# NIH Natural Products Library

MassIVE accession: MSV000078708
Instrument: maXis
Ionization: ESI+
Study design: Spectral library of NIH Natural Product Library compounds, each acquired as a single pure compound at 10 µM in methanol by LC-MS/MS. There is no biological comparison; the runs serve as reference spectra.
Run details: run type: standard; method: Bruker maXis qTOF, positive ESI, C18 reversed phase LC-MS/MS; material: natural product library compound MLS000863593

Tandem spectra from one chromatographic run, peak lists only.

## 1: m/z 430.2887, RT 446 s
    (158.9685, 100%)
    (183.9963, 42%)
    (187.1909, 60%)
    (197.0102, 48%)
    (221.2376, 100%)
    (245.0685, 79%)
    (302.0842, 54%)
    (304.2328, 75%)
    (311.2957, 67%)
    (311.8690, 58%)
    (323.3683, 71%)
    (324.3389, 52%)
    (365.3236, 48%)
    (411.7534, 31%)
    (427.3010, 67%)
    (427.3438, 88%)
    (428.3458, 83%)

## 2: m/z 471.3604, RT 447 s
    (107.9677, 7%)
    (126.0679, 5%)
    (160.0898, 7%)
    (165.9702, 5%)
    (169.0743, 8%)
    (172.1158, 8%)
    (175.0264, 8%)
    (185.1483, 6%)
    (200.8618, 7%)
    (232.2177, 4%)
    (321.8348, 7%)
    (356.1269, 6%)
    (362.1808, 7%)
    (371.3553, 4%)
    (402.8365, 7%)
    (455.1837, 5%)
    (469.2743, 7%)
    (471.3658, 100%)

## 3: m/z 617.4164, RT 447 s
    (133.0881, 56%)
    (135.0077, 81%)
    (188.9839, 59%)
    (189.0550, 100%)
    (210.2004, 66%)
    (250.9140, 63%)
    (273.9623, 57%)
    (284.2665, 59%)
    (331.2251, 62%)
    (360.3233, 69%)
    (409.1514, 71%)
    (423.2993, 57%)
    (461.2506, 72%)
    (462.2942, 60%)
    (504.9014, 59%)
    (537.3841, 66%)
    (573.3549, 60%)
    (577.4512, 78%)

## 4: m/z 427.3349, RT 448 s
    (96.0891, 18%)
    (130.9978, 14%)
    (158.9611, 15%)
    (185.8911, 14%)
    (221.1075, 13%)
    (226.9553, 15%)
    (299.1753, 16%)
    (309.2771, 12%)
    (311.1420, 13%)
    (311.2956, 11%)
    (312.2911, 13%)
    (326.6588, 7%)
    (339.0039, 18%)
    (384.1397, 12%)
    (425.2753, 14%)
    (425.3697, 9%)
    (425.8050, 7%)
    (427.3402, 100%)

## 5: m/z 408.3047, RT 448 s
    (109.1101, 57%)
    (123.1150, 62%)
    (136.0781, 39%)
    (138.0892, 42%)
    (152.0663, 32%)
    (173.1356, 39%)
    (178.1207, 51%)
    (184.8919, 57%)
    (185.8883, 45%)
    (193.1434, 28%)
    (206.1232, 46%)
    (206.1512, 64%)
    (207.8723, 31%)
    (210.9830, 46%)
    (221.1695, 43%)
    (241.0872, 34%)
    (250.1783, 100%)
    (266.1776, 40%)

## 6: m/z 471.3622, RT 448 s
    (117.0909, 20%)
    (125.0950, 18%)
    (133.0812, 26%)
    (157.9888, 20%)
    (183.0257, 22%)
    (184.8937, 20%)
    (219.1466, 22%)
    (233.7852, 20%)
    (252.8818, 30%)
    (256.2702, 20%)
    (298.8102, 17%)
    (300.9402, 14%)
    (306.1312, 28%)
    (385.1895, 21%)
    (417.3374, 16%)
    (462.2725, 15%)
    (469.3775, 18%)
    (471.3673, 100%)

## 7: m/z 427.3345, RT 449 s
    (111.0815, 32%)
    (135.9226, 22%)
    (156.9822, 32%)
    (179.0968, 21%)
    (186.8991, 27%)
    (201.1269, 29%)
    (219.9399, 24%)
    (223.7671, 26%)
    (225.9877, 39%)
    (246.9133, 26%)
    (270.1573, 28%)
    (273.2575, 38%)
    (283.2304, 32%)
    (309.0389, 31%)
    (311.2968, 100%)
    (321.1708, 34%)
    (381.2815, 41%)
    (424.8647, 23%)

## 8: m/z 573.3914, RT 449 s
    (240.9636, 12%)
    (248.1346, 14%)
    (255.1372, 16%)
    (334.1837, 12%)
    (343.2310, 17%)
    (378.2213, 16%)
    (383.6831, 16%)
    (384.4710, 16%)
    (418.2935, 15%)
    (435.2575, 14%)
    (475.2081, 19%)
    (483.2686, 13%)
    (529.3261, 12%)
    (540.8405, 22%)
    (552.5348, 13%)
    (555.4205, 16%)
    (570.8742, 14%)
    (573.3996, 100%)

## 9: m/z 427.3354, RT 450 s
    (175.1343, 9%)
    (184.8910, 11%)
    (201.1552, 11%)
    (210.7951, 8%)
    (237.1968, 15%)
    (251.2292, 3%)
    (260.1047, 8%)
    (308.2626, 11%)
    (311.3021, 25%)
    (312.1361, 9%)
    (363.2836, 8%)
    (371.1748, 6%)
    (387.1529, 12%)
    (387.2391, 11%)
    (395.0724, 8%)
    (427.3391, 100%)

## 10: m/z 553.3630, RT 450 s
    (107.9800, 25%)
    (147.1151, 26%)
    (184.8883, 49%)
    (186.0892, 36%)
    (221.1399, 42%)
    (243.0722, 30%)
    (249.0980, 30%)
    (298.3322, 41%)
    (311.2870, 31%)
    (313.1853, 28%)
    (322.0382, 29%)
    (329.3693, 28%)
    (466.2780, 39%)
    (514.3635, 26%)
    (527.2995, 31%)
    (550.6331, 100%)
    (551.3631, 27%)
    (551.6357, 53%)

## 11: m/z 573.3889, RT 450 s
    (157.1194, 92%)
    (165.0661, 68%)
    (168.1025, 73%)
    (184.8906, 78%)
    (226.9431, 64%)
    (236.9302, 64%)
    (250.1830, 71%)
    (327.1006, 52%)
    (379.2516, 64%)
    (383.9483, 76%)
    (409.1506, 100%)
    (445.0367, 51%)
    (473.9680, 64%)
    (540.3453, 81%)
    (569.1968, 54%)
    (570.4796, 57%)
    (570.5937, 54%)
    (571.5069, 51%)

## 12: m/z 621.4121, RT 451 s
    (135.1163, 37%)
    (142.9422, 50%)
    (148.1138, 36%)
    (184.8883, 39%)
    (193.0466, 38%)
    (200.9604, 49%)
    (222.9431, 40%)
    (240.9597, 85%)
    (297.9130, 41%)
    (311.2892, 36%)
    (340.3572, 39%)
    (367.2472, 39%)
    (411.1308, 36%)
    (421.1192, 39%)
    (577.3323, 100%)
    (578.3469, 38%)
    (579.3511, 40%)
    (621.4032, 86%)

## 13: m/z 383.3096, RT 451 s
    (156.9797, 74%)
    (184.8910, 80%)
    (185.8937, 100%)
    (200.9181, 43%)
    (209.0764, 39%)
    (211.0755, 67%)
    (235.1627, 91%)
    (345.1400, 61%)
    (353.1731, 54%)
    (363.3689, 9%)

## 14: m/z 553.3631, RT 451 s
    (107.9655, 32%)
    (158.9635, 50%)
    (178.1127, 37%)
    (184.8910, 32%)
    (260.1400, 44%)
    (277.1600, 36%)
    (283.2739, 43%)
    (298.3510, 69%)
    (299.3610, 38%)
    (339.8324, 41%)
    (346.7948, 53%)
    (362.7679, 30%)
    (410.0991, 36%)
    (428.2725, 34%)
    (516.7858, 46%)
    (550.6329, 100%)
    (551.3531, 53%)
    (551.6213, 49%)

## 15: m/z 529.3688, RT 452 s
    (133.9827, 40%)
    (140.1559, 39%)
    (143.0207, 40%)
    (156.1454, 30%)
    (169.9812, 32%)
    (184.8900, 33%)
    (188.9454, 30%)
    (242.8488, 36%)
    (276.1605, 29%)
    (285.9904, 38%)
    (299.1062, 39%)
    (319.0805, 38%)
    (342.2693, 32%)
    (431.3259, 32%)
    (453.3678, 29%)
    (500.1850, 37%)
    (508.0140, 40%)
    (529.3690, 100%)

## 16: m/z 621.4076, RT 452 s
    (223.9663, 41%)
    (240.9576, 28%)
    (242.9610, 52%)
    (281.0840, 35%)
    (309.3308, 41%)
    (340.3560, 34%)
    (395.2820, 39%)
    (411.1276, 30%)
    (537.3949, 50%)
    (577.2021, 34%)
    (579.3273, 36%)
    (584.8975, 37%)
    (588.9044, 30%)
    (618.4388, 32%)
    (618.9088, 32%)
    (619.4012, 28%)
    (619.4445, 34%)
    (621.4140, 100%)

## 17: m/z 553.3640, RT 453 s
    (109.0976, 47%)
    (120.9866, 39%)
    (129.9882, 65%)
    (138.1290, 51%)
    (200.8674, 46%)
    (252.1383, 46%)
    (279.0722, 45%)
    (287.1596, 46%)
    (298.3529, 39%)
    (314.0732, 39%)
    (314.1966, 43%)
    (405.8299, 40%)
    (491.3485, 38%)
    (550.3895, 40%)
    (550.6335, 58%)
    (551.4144, 44%)
    (551.6404, 100%)
    (551.8052, 50%)

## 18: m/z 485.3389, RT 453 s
    (140.1409, 19%)
    (161.0910, 21%)
    (166.0957, 20%)
    (182.9018, 15%)
    (184.8883, 13%)
    (300.1570, 16%)
    (312.1608, 13%)
    (313.2765, 15%)
    (330.7976, 22%)
    (343.3380, 16%)
    (346.9654, 8%)
    (370.7340, 16%)
    (385.2520, 16%)
    (392.9508, 21%)
    (439.3447, 22%)
    (440.3424, 15%)
    (440.6682, 7%)
    (485.3393, 100%)

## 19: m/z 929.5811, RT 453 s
    (116.0556, 21%)
    (128.9510, 19%)
    (148.8729, 22%)
    (172.1167, 41%)
    (226.9581, 30%)
    (253.8672, 19%)
    (267.1820, 20%)
    (284.8304, 24%)
    (371.1557, 25%)
    (398.6885, 22%)
    (413.2693, 24%)
    (415.1917, 100%)
    (416.1874, 29%)
    (455.9481, 22%)
    (495.8766, 21%)
    (537.3946, 49%)
    (538.3995, 59%)
    (613.5531, 23%)

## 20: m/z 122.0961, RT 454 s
    (106.0647, 100%)
    (107.0731, 40%)
    (108.0711, 40%)
    (114.1250, 12%)
    (122.0992, 84%)

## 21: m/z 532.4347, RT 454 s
    (122.0617, 74%)
    (143.0176, 100%)
    (163.1158, 63%)
    (220.7732, 67%)
    (253.2588, 61%)
    (261.1427, 68%)
    (323.1143, 60%)
    (343.2570, 64%)
    (364.1910, 65%)
    (373.2216, 64%)
    (394.2502, 69%)
    (412.3475, 71%)
    (431.2889, 64%)
    (513.3950, 76%)
    (516.3021, 61%)
    (529.3780, 68%)
    (530.3775, 90%)
    (530.4136, 57%)

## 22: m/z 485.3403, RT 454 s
    (130.1131, 80%)
    (190.0305, 82%)
    (215.1258, 49%)
    (236.0274, 60%)
    (237.1510, 75%)
    (277.6909, 9%)
    (284.8070, 85%)
    (341.3018, 51%)
    (374.0911, 67%)
    (387.2628, 60%)
    (399.1823, 55%)
    (428.3139, 84%)
    (471.2943, 62%)
    (483.3110, 100%)
    (483.3587, 42%)

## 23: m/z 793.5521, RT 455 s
    (215.1521, 94%)
    (264.0907, 68%)
    (265.9506, 100%)
    (280.0274, 79%)
    (320.8690, 73%)
    (325.1281, 87%)
    (336.8561, 58%)
    (361.3706, 81%)
    (369.2029, 61%)
    (412.9251, 65%)
    (515.3799, 58%)
    (537.3844, 60%)
    (538.3699, 71%)
    (563.0786, 65%)
    (622.9710, 58%)
    (675.4577, 63%)
    (762.9043, 61%)
    (791.9600, 74%)

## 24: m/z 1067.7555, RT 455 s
    (129.9883, 28%)
    (181.9476, 29%)
    (362.9311, 35%)
    (388.2347, 32%)
    (395.7889, 34%)
    (404.2879, 34%)
    (443.2500, 35%)
    (444.1808, 34%)
    (537.3934, 100%)
    (538.3853, 34%)
    (552.2264, 37%)
    (552.4129, 30%)
    (553.3713, 100%)
    (554.3654, 80%)
    (555.3551, 31%)
    (557.3644, 29%)
    (677.8185, 32%)
    (793.5963, 32%)

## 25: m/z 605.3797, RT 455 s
    (122.0903, 34%)
    (129.9860, 34%)
    (234.1080, 49%)
    (245.8513, 44%)
    (265.9668, 35%)
    (280.2639, 34%)
    (295.3217, 37%)
    (298.8448, 48%)
    (331.7288, 33%)
    (365.8870, 34%)
    (376.8177, 36%)
    (447.2650, 43%)
    (504.6777, 33%)
    (528.1731, 36%)
    (537.3926, 100%)
    (538.2102, 32%)
    (538.3981, 71%)
    (603.4213, 61%)

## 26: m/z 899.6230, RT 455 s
    (116.0488, 8%)
    (135.0146, 8%)
    (158.9686, 9%)
    (247.8840, 8%)
    (249.9848, 11%)
    (266.7009, 11%)
    (306.2811, 9%)
    (369.2157, 9%)
    (385.1998, 11%)
    (385.2440, 22%)
    (418.6683, 9%)
    (421.2011, 8%)
    (477.1584, 8%)
    (537.1765, 9%)
    (537.3973, 100%)
    (538.3972, 50%)
    (539.3940, 19%)
    (896.6073, 9%)

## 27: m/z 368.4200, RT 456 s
    (106.0734, 16%)
    (159.9362, 19%)
    (171.9462, 24%)
    (184.8939, 13%)
    (193.1104, 27%)
    (200.2361, 17%)
    (209.0852, 16%)
    (238.0745, 14%)
    (300.8473, 15%)
    (306.1558, 19%)
    (311.0964, 18%)
    (324.3140, 17%)
    (329.6586, 13%)
    (353.1733, 8%)
    (368.4241, 100%)

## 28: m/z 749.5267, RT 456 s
    (167.9014, 58%)
    (175.9492, 66%)
    (341.3165, 55%)
    (394.7641, 62%)
    (419.2387, 55%)
    (432.3560, 50%)
    (433.8555, 47%)
    (434.2245, 69%)
    (439.1156, 50%)
    (461.2934, 51%)
    (482.3113, 51%)
    (505.1877, 59%)
    (538.3997, 66%)
    (557.1390, 58%)
    (709.4001, 62%)
    (711.3844, 100%)
    (738.2750, 49%)
    (746.5939, 50%)

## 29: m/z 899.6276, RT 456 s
    (183.8939, 5%)
    (191.1489, 5%)
    (197.9893, 5%)
    (200.9578, 5%)
    (270.9792, 5%)
    (274.1666, 5%)
    (294.2658, 5%)
    (386.2373, 5%)
    (405.8582, 5%)
    (426.2733, 6%)
    (523.4860, 5%)
    (535.2040, 7%)
    (537.3947, 100%)
    (538.2092, 5%)
    (538.3994, 48%)
    (539.2590, 5%)
    (539.4009, 22%)
    (540.4034, 6%)

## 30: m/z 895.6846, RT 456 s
    (205.2180, 4%)
    (226.0327, 5%)
    (232.0540, 4%)
    (242.7684, 6%)
    (291.8943, 4%)
    (311.9359, 4%)
    (380.3069, 6%)
    (385.2408, 8%)
    (433.2546, 5%)
    (471.1993, 5%)
    (481.2628, 6%)
    (517.1210, 5%)
    (529.6700, 7%)
    (537.3957, 100%)
    (538.3996, 32%)
    (539.4035, 15%)
    (540.3596, 5%)
    (540.3952, 8%)

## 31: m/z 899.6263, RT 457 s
    (107.9634, 5%)
    (258.9985, 5%)
    (295.9135, 3%)
    (319.2191, 4%)
    (320.9248, 3%)
    (371.2093, 4%)
    (385.1856, 4%)
    (385.2330, 7%)
    (387.2547, 4%)
    (415.0150, 5%)
    (437.9899, 4%)
    (455.9778, 4%)
    (537.3942, 100%)
    (538.2654, 4%)
    (538.3946, 47%)
    (539.4028, 23%)
    (540.4062, 5%)
    (551.5013, 4%)

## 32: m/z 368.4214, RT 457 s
    (142.1674, 5%)
    (155.0679, 6%)
    (238.2555, 6%)
    (303.2303, 7%)
    (303.2719, 6%)
    (324.3210, 13%)
    (368.4259, 100%)

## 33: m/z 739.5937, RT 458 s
    (157.0571, 20%)
    (158.9639, 28%)
    (316.1152, 21%)
    (322.9460, 37%)
    (335.1522, 22%)
    (344.1609, 30%)
    (359.2472, 27%)
    (381.2943, 100%)
    (382.3089, 21%)
    (385.1795, 39%)
    (385.2472, 24%)
    (386.2332, 24%)
    (625.4271, 24%)
    (631.8095, 26%)
    (666.5016, 22%)
    (669.4137, 20%)
    (736.4589, 47%)
    (737.5057, 58%)

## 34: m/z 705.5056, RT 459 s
    (138.9700, 75%)
    (158.9628, 60%)
    (175.0078, 72%)
    (175.1000, 55%)
    (184.8910, 43%)
    (186.8855, 49%)
    (242.8488, 45%)
    (332.8060, 43%)
    (366.9611, 44%)
    (408.9994, 55%)
    (420.1884, 73%)
    (524.6473, 43%)
    (537.3941, 100%)
    (593.4045, 47%)
    (653.6978, 55%)
    (670.4592, 59%)
    (701.9901, 48%)
    (703.4877, 81%)

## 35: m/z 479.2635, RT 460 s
    (121.0128, 18%)
    (184.0449, 17%)
    (192.0303, 19%)
    (204.0959, 5%)
    (222.7440, 11%)
    (245.1588, 18%)
    (271.0576, 2%)
    (273.1588, 19%)
    (275.1196, 12%)
    (293.1842, 12%)
    (313.8015, 11%)
    (320.1728, 11%)
    (342.2545, 19%)
    (345.1585, 17%)
    (371.1671, 15%)
    (385.1738, 19%)
    (477.2451, 12%)
    (479.2646, 100%)

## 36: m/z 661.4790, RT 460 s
    (144.9671, 30%)
    (184.8824, 22%)
    (216.9834, 28%)
    (226.9461, 20%)
    (246.1820, 20%)
    (252.8786, 18%)
    (266.2036, 20%)
    (317.0926, 20%)
    (327.7638, 19%)
    (333.1366, 19%)
    (347.2100, 25%)
    (538.3946, 19%)
    (597.4064, 20%)
    (601.3813, 17%)
    (641.0128, 22%)
    (648.6597, 16%)
    (659.6039, 18%)
    (661.4816, 100%)

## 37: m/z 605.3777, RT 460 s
    (122.8854, 17%)
    (123.1172, 26%)
    (150.9931, 16%)
    (170.0876, 31%)
    (182.0791, 16%)
    (236.1496, 20%)
    (315.0580, 20%)
    (361.2118, 22%)
    (411.2325, 16%)
    (464.4188, 16%)
    (537.3984, 100%)
    (538.3970, 54%)
    (539.3966, 59%)
    (540.3915, 33%)
    (543.3520, 17%)
    (553.5035, 22%)
    (603.4062, 36%)
    (603.4539, 33%)

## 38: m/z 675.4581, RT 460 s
    (283.2571, 16%)
    (289.0683, 20%)
    (390.0366, 23%)
    (443.3503, 22%)
    (455.8928, 18%)
    (462.1569, 19%)
    (537.3916, 100%)
    (538.3903, 20%)
    (538.4639, 23%)
    (539.3510, 19%)
    (539.4036, 30%)
    (586.5544, 16%)
    (597.2800, 18%)
    (605.3916, 17%)
    (639.3762, 25%)
    (642.4114, 28%)
    (672.4272, 16%)
    (673.5212, 16%)

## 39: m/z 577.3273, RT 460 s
    (168.9366, 27%)
    (188.9399, 23%)
    (208.9181, 27%)
    (222.9485, 23%)
    (240.8586, 28%)
    (240.9594, 100%)
    (241.9564, 28%)
    (242.9561, 50%)
    (289.0818, 24%)
    (309.1263, 25%)
    (342.2582, 27%)
    (409.1443, 59%)
    (411.1485, 52%)
    (444.0462, 23%)
    (463.2272, 25%)
    (546.8464, 24%)
    (575.3778, 29%)
    (577.3293, 47%)

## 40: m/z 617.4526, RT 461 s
    (152.9437, 11%)
    (168.9411, 13%)
    (170.9407, 11%)
    (180.9474, 18%)
    (216.9825, 10%)
    (222.9935, 12%)
    (230.9980, 11%)
    (235.0741, 12%)
    (240.9602, 38%)
    (240.9975, 12%)
    (242.9591, 22%)
    (409.1497, 27%)
    (472.2491, 10%)
    (537.3973, 11%)
    (577.3322, 35%)
    (578.3384, 12%)
    (596.3948, 11%)
    (617.4606, 100%)

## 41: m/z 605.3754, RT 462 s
    (132.9847, 17%)
    (176.9934, 13%)
    (212.9911, 12%)
    (265.9633, 12%)
    (267.2762, 13%)
    (285.0049, 18%)
    (343.0908, 12%)
    (500.2604, 15%)
    (507.2873, 16%)
    (517.3558, 12%)
    (537.3956, 100%)
    (538.3948, 55%)
    (539.3687, 12%)
    (560.5353, 13%)
    (581.3983, 14%)
    (590.4651, 13%)
    (601.4410, 13%)
    (603.4240, 13%)

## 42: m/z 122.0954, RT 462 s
    (99.9451, 23%)
    (106.0617, 58%)
    (106.8989, 12%)
    (107.0740, 100%)
    (108.0730, 24%)
    (122.0950, 57%)

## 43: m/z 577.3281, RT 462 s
    (168.9380, 35%)
    (216.9950, 32%)
    (233.1890, 31%)
    (240.9619, 100%)
    (241.9656, 38%)
    (242.9552, 76%)
    (308.8358, 37%)
    (308.8953, 37%)
    (337.1225, 38%)
    (393.3847, 33%)
    (411.1397, 46%)
    (465.2554, 33%)
    (527.0662, 45%)
    (571.9920, 33%)
    (574.4431, 59%)
    (575.3629, 32%)
    (575.4102, 56%)
    (577.3289, 49%)

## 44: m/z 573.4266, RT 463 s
    (117.0543, 16%)
    (168.9370, 25%)
    (183.0983, 14%)
    (222.9461, 12%)
    (240.9633, 27%)
    (279.1852, 13%)
    (312.3049, 11%)
    (371.1594, 11%)
    (378.6626, 15%)
    (403.8155, 12%)
    (409.1496, 13%)
    (417.6953, 11%)
    (462.2981, 10%)
    (489.2990, 14%)
    (509.5313, 11%)
    (511.4245, 10%)
    (571.3878, 12%)
    (573.4284, 100%)

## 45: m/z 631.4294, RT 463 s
    (107.0863, 93%)
    (191.0634, 79%)
    (195.0976, 84%)
    (209.0879, 77%)
    (215.0614, 77%)
    (219.9635, 100%)
    (238.1357, 77%)
    (269.1049, 72%)
    (285.0151, 82%)
    (291.0921, 75%)
    (307.1698, 75%)
    (343.1425, 81%)
    (396.2798, 81%)
    (460.6605, 88%)
    (461.2887, 96%)
    (516.3152, 84%)
    (567.1614, 74%)
    (585.4511, 74%)

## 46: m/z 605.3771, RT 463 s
    (166.9973, 12%)
    (181.9153, 13%)
    (213.0725, 12%)
    (285.0051, 16%)
    (285.2269, 15%)
    (298.9306, 14%)
    (325.3397, 13%)
    (377.2194, 17%)
    (381.2931, 14%)
    (476.8104, 12%)
    (514.0430, 16%)
    (537.3904, 100%)
    (538.3969, 50%)
    (539.3979, 21%)
    (540.3267, 16%)
    (542.1789, 12%)
    (549.5073, 15%)
    (603.4412, 21%)

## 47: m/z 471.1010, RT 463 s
    (116.0526, 92%)
    (128.1431, 16%)
    (140.1385, 15%)
    (168.9681, 16%)
    (170.1006, 13%)
    (171.9930, 16%)
    (172.1163, 100%)
    (173.1198, 23%)
    (174.1085, 17%)
    (176.0626, 18%)
    (184.8856, 14%)
    (195.0956, 11%)
    (200.8588, 17%)
    (208.0789, 16%)
    (224.8879, 16%)
    (311.3033, 13%)
    (429.2697, 11%)
    (437.2238, 14%)

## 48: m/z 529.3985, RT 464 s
    (105.0002, 28%)
    (115.0219, 26%)
    (133.0648, 26%)
    (135.0817, 30%)
    (137.9606, 27%)
    (143.0163, 100%)
    (161.0103, 27%)
    (179.0676, 50%)
    (200.1431, 33%)
    (212.1643, 26%)
    (233.0403, 30%)
    (257.2175, 28%)
    (333.3511, 31%)
    (429.2823, 35%)
    (463.2231, 32%)
    (471.4324, 29%)
    (483.2820, 31%)
    (526.3495, 32%)

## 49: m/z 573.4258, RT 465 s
    (168.9294, 63%)
    (197.1164, 59%)
    (240.9566, 63%)
    (241.9689, 58%)
    (247.1262, 51%)
    (266.0706, 64%)
    (409.1396, 80%)
    (458.3228, 64%)
    (461.3119, 100%)
    (463.3003, 54%)
    (487.3026, 54%)
    (493.2962, 63%)
    (528.3829, 53%)
    (536.0237, 78%)
    (540.8684, 66%)
    (556.7442, 71%)
    (568.2192, 68%)
    (571.3453, 53%)

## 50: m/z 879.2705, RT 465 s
    (116.0534, 10%)
    (128.1434, 3%)
    (172.1166, 44%)
    (173.1183, 4%)
    (174.1114, 3%)
    (268.0280, 4%)
    (270.0223, 3%)
    (286.0371, 7%)
    (288.0353, 2%)
    (471.1063, 100%)
    (472.1096, 16%)
    (473.1039, 44%)
    (474.1090, 13%)
    (475.1013, 5%)

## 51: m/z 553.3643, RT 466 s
    (121.0677, 39%)
    (139.0723, 41%)
    (147.0790, 38%)
    (167.0721, 36%)
    (173.0991, 39%)
    (185.0806, 61%)
    (209.0773, 41%)
    (264.1717, 35%)
    (280.9142, 36%)
    (305.1677, 39%)
    (399.4563, 35%)
    (491.3354, 46%)
    (541.2161, 36%)
    (550.6255, 72%)
    (551.3140, 35%)
    (551.3598, 100%)
    (551.4002, 42%)
    (551.6379, 46%)

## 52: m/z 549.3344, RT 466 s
    (105.0775, 45%)
    (123.1306, 43%)
    (128.8652, 50%)
    (133.0813, 46%)
    (135.0540, 50%)
    (135.0748, 43%)
    (137.0598, 43%)
    (139.0719, 77%)
    (150.1385, 42%)
    (185.0811, 83%)
    (197.0821, 43%)
    (207.0658, 73%)
    (225.0796, 69%)
    (249.1234, 41%)
    (489.3082, 64%)
    (489.3366, 63%)
    (515.3124, 43%)
    (549.3420, 100%)

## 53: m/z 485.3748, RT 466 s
    (105.9833, 19%)
    (139.1415, 100%)
    (248.7529, 88%)
    (341.1144, 60%)
    (420.3930, 67%)
    (426.6969, 35%)
    (426.8613, 21%)
    (429.0023, 50%)
    (475.7772, 33%)
    (481.8002, 58%)
    (483.2648, 69%)

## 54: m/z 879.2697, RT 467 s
    (116.0534, 28%)
    (117.0550, 3%)
    (128.1425, 6%)
    (172.1160, 63%)
    (173.1164, 4%)
    (174.1113, 5%)
    (218.0755, 3%)
    (226.9553, 4%)
    (286.0360, 9%)
    (287.0298, 3%)
    (288.0313, 5%)
    (365.1349, 4%)
    (471.1062, 100%)
    (472.1114, 20%)
    (473.1030, 50%)
    (474.1052, 9%)
    (475.0950, 11%)
    (538.4039, 5%)

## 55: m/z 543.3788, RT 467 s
    (110.0580, 15%)
    (111.9202, 19%)
    (119.0830, 16%)
    (162.9383, 15%)
    (167.1955, 18%)
    (169.0950, 19%)
    (181.9476, 18%)
    (184.9507, 15%)
    (193.0108, 15%)
    (234.9572, 25%)
    (292.9016, 15%)
    (319.1304, 17%)
    (428.8949, 16%)
    (475.3689, 14%)
    (525.0080, 16%)
    (540.4035, 29%)
    (541.3760, 19%)
    (543.3866, 100%)

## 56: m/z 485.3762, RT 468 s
    (184.9967, 19%)
    (216.9249, 16%)
    (280.3172, 17%)
    (286.0276, 15%)
    (371.2402, 21%)
    (429.1093, 16%)
    (482.4073, 20%)
    (482.8446, 13%)
    (485.3828, 100%)

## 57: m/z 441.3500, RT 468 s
    (109.0655, 90%)
    (144.9457, 86%)
    (153.0522, 20%)
    (204.9956, 22%)
    (309.7638, 92%)
    (313.1322, 55%)
    (314.9310, 67%)
    (317.0574, 67%)
    (325.2681, 88%)
    (338.6595, 88%)
    (365.1754, 39%)
    (371.1482, 31%)
    (375.3047, 59%)
    (377.8307, 100%)
    (399.2214, 65%)
    (404.3119, 82%)
    (438.5068, 61%)

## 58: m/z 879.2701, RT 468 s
    (116.0540, 16%)
    (118.0527, 9%)
    (158.9636, 10%)
    (172.1157, 30%)
    (173.1189, 17%)
    (210.0734, 14%)
    (227.9608, 8%)
    (255.0801, 8%)
    (299.0341, 8%)
    (375.1196, 9%)
    (471.1052, 100%)
    (471.1617, 15%)
    (472.1060, 40%)
    (473.1055, 52%)
    (474.0908, 23%)
    (537.4002, 12%)
    (538.3992, 13%)
    (856.8834, 8%)

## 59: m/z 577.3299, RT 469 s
    (168.9397, 39%)
    (173.1357, 22%)
    (186.9572, 28%)
    (213.1162, 25%)
    (240.9646, 100%)
    (241.9642, 22%)
    (287.1496, 27%)
    (353.8131, 25%)
    (373.3370, 27%)
    (409.1486, 34%)
    (410.1562, 29%)
    (466.2625, 23%)
    (493.0266, 22%)
    (568.1577, 23%)
    (574.4467, 22%)
    (574.8665, 30%)
    (575.3630, 40%)
    (575.4655, 23%)

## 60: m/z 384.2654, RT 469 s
    (103.0520, 24%)
    (123.0593, 20%)
    (133.1134, 21%)
    (147.0741, 25%)
    (161.1290, 29%)
    (162.1183, 25%)
    (179.9770, 17%)
    (190.1156, 21%)
    (198.1893, 17%)
    (220.1880, 33%)
    (258.1290, 22%)
    (295.1472, 20%)
    (296.9897, 24%)
    (298.1614, 56%)
    (299.1697, 17%)
    (300.1729, 18%)
    (312.1737, 24%)
    (384.2691, 100%)

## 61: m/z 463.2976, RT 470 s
    (110.9495, 36%)
    (111.0396, 50%)
    (140.0232, 40%)
    (141.0567, 50%)
    (204.1131, 35%)
    (211.1219, 52%)
    (225.0433, 39%)
    (240.1395, 36%)
    (265.1040, 47%)
    (277.1140, 52%)
    (312.3156, 34%)
    (351.1786, 75%)
    (363.1926, 38%)
    (369.1378, 42%)
    (411.2004, 41%)
    (411.3497, 43%)
    (460.3362, 62%)
    (463.3025, 100%)

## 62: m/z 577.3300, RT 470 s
    (116.0187, 28%)
    (124.1264, 21%)
    (143.0160, 21%)
    (164.9691, 28%)
    (168.9315, 49%)
    (170.9415, 23%)
    (180.9368, 28%)
    (196.9404, 21%)
    (240.9613, 100%)
    (242.9586, 71%)
    (269.1507, 27%)
    (313.8652, 25%)
    (409.1487, 45%)
    (411.1493, 23%)
    (466.2266, 23%)
    (540.8592, 27%)
    (557.3173, 21%)
    (577.3256, 22%)

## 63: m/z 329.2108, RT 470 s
    (134.9419, 53%)
    (144.9361, 48%)
    (145.9827, 41%)
    (149.0697, 57%)
    (154.9614, 42%)
    (155.0135, 42%)
    (156.0013, 51%)
    (160.9724, 46%)
    (171.9800, 43%)
    (182.9396, 40%)
    (186.2196, 49%)
    (205.9827, 55%)
    (206.0970, 56%)
    (216.9815, 58%)
    (219.0819, 43%)
    (238.0806, 43%)
    (240.2768, 100%)
    (273.0406, 48%)

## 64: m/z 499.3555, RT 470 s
    (116.1109, 17%)
    (122.0881, 12%)
    (158.9660, 22%)
    (161.0380, 21%)
    (166.9948, 16%)
    (184.8938, 17%)
    (227.1382, 19%)
    (255.1627, 17%)
    (273.1689, 15%)
    (358.3199, 22%)
    (415.1895, 13%)
    (458.9622, 21%)
    (460.3405, 15%)
    (469.2828, 23%)
    (476.6846, 19%)
    (496.8123, 17%)
    (497.3670, 13%)
    (499.3559, 100%)

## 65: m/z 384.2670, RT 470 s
    (145.0439, 20%)
    (156.1729, 30%)
    (161.1012, 18%)
    (176.1050, 28%)
    (232.1661, 14%)
    (259.1299, 25%)
    (276.1805, 26%)
    (282.1295, 17%)
    (297.1921, 23%)
    (298.1570, 21%)
    (305.8667, 3%)
    (341.4157, 18%)
    (382.4290, 21%)
    (384.2666, 100%)

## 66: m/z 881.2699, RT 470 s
    (116.0536, 18%)
    (158.9643, 20%)
    (172.1161, 88%)
    (295.0959, 13%)
    (325.0814, 14%)
    (355.2072, 13%)
    (365.1326, 15%)
    (367.2473, 13%)
    (369.2296, 15%)
    (371.1610, 17%)
    (371.2018, 20%)
    (471.1103, 100%)
    (472.1060, 68%)
    (473.1039, 74%)
    (474.0892, 13%)
    (474.1169, 18%)
    (537.4105, 16%)
    (736.4858, 14%)

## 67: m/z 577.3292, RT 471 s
    (122.0990, 21%)
    (168.9334, 33%)
    (170.9422, 34%)
    (173.0204, 34%)
    (186.9448, 37%)
    (222.9497, 26%)
    (240.9577, 100%)
    (242.9556, 44%)
    (252.9262, 35%)
    (279.1520, 21%)
    (329.1562, 24%)
    (340.1223, 22%)
    (409.1479, 38%)
    (409.2255, 22%)
    (411.1377, 36%)
    (465.2385, 21%)
    (540.3453, 25%)
    (575.5393, 23%)

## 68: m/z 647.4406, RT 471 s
    (96.8691, 19%)
    (132.9893, 19%)
    (163.0751, 22%)
    (234.1475, 21%)
    (326.2486, 20%)
    (389.2430, 19%)
    (399.3445, 26%)
    (423.1761, 19%)
    (538.3970, 31%)
    (539.3973, 27%)
    (557.4816, 20%)
    (568.4183, 30%)
    (586.3858, 20%)
    (612.9074, 24%)
    (617.5034, 19%)
    (644.6866, 24%)
    (645.5022, 23%)
    (647.4496, 100%)

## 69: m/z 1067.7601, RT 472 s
    (107.9717, 22%)
    (226.9497, 34%)
    (252.9895, 14%)
    (261.9183, 17%)
    (283.2706, 18%)
    (313.1786, 27%)
    (340.1773, 16%)
    (503.3549, 20%)
    (537.3799, 16%)
    (549.3907, 17%)
    (550.3148, 16%)
    (550.3533, 16%)
    (553.3658, 100%)
    (554.3680, 51%)
    (555.3566, 61%)
    (559.5465, 16%)
    (708.9631, 16%)
    (777.9688, 17%)

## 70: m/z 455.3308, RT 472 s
    (140.1434, 5%)
    (166.9974, 10%)
    (225.8651, 9%)
    (287.1092, 16%)
    (346.3504, 19%)
    (347.1732, 14%)
    (365.2933, 14%)
    (376.4623, 10%)
    (388.0504, 11%)
    (429.2906, 8%)
    (453.5333, 14%)
    (455.3330, 100%)

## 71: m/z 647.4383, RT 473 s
    (130.1562, 58%)
    (145.1015, 28%)
    (165.0637, 39%)
    (208.1336, 34%)
    (246.1529, 49%)
    (263.1471, 29%)
    (478.2634, 29%)
    (534.2787, 43%)
    (537.3968, 44%)
    (539.3975, 31%)
    (559.3820, 35%)
    (589.3652, 29%)
    (613.4301, 35%)
    (644.4202, 41%)
    (644.7779, 41%)
    (645.4234, 43%)
    (645.4843, 50%)
    (647.4409, 100%)

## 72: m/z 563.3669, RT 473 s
    (105.0733, 45%)
    (123.1217, 46%)
    (153.0916, 45%)
    (154.1276, 64%)
    (158.9604, 56%)
    (180.0651, 55%)
    (226.9522, 44%)
    (243.1158, 50%)
    (258.1409, 41%)
    (259.1556, 53%)
    (311.2227, 55%)
    (317.0963, 41%)
    (323.6619, 53%)
    (389.2157, 41%)
    (419.2794, 41%)
    (552.1328, 54%)
    (560.3945, 86%)
    (561.3969, 100%)

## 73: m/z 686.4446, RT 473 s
    (173.0805, 14%)
    (185.1320, 9%)
    (191.1075, 10%)
    (272.2978, 10%)
    (311.2947, 10%)
    (346.7802, 16%)
    (365.9250, 12%)
    (383.2975, 9%)
    (520.4892, 11%)
    (529.1432, 11%)
    (537.3860, 18%)
    (538.4025, 9%)
    (642.3997, 10%)
    (655.3430, 11%)
    (667.7054, 9%)
    (683.4601, 22%)
    (683.6501, 9%)
    (686.4446, 100%)

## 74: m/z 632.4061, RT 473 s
    (162.1288, 74%)
    (166.0676, 93%)
    (177.0042, 69%)
    (181.0600, 98%)
    (182.9423, 72%)
    (190.9755, 78%)
    (219.8633, 71%)
    (248.1347, 76%)
    (279.0623, 69%)
    (280.0773, 83%)
    (293.1816, 76%)
    (365.2667, 88%)
    (505.0310, 100%)
    (519.3456, 72%)
    (545.4312, 88%)
    (546.6048, 78%)
    (598.9112, 74%)
    (629.4607, 95%)
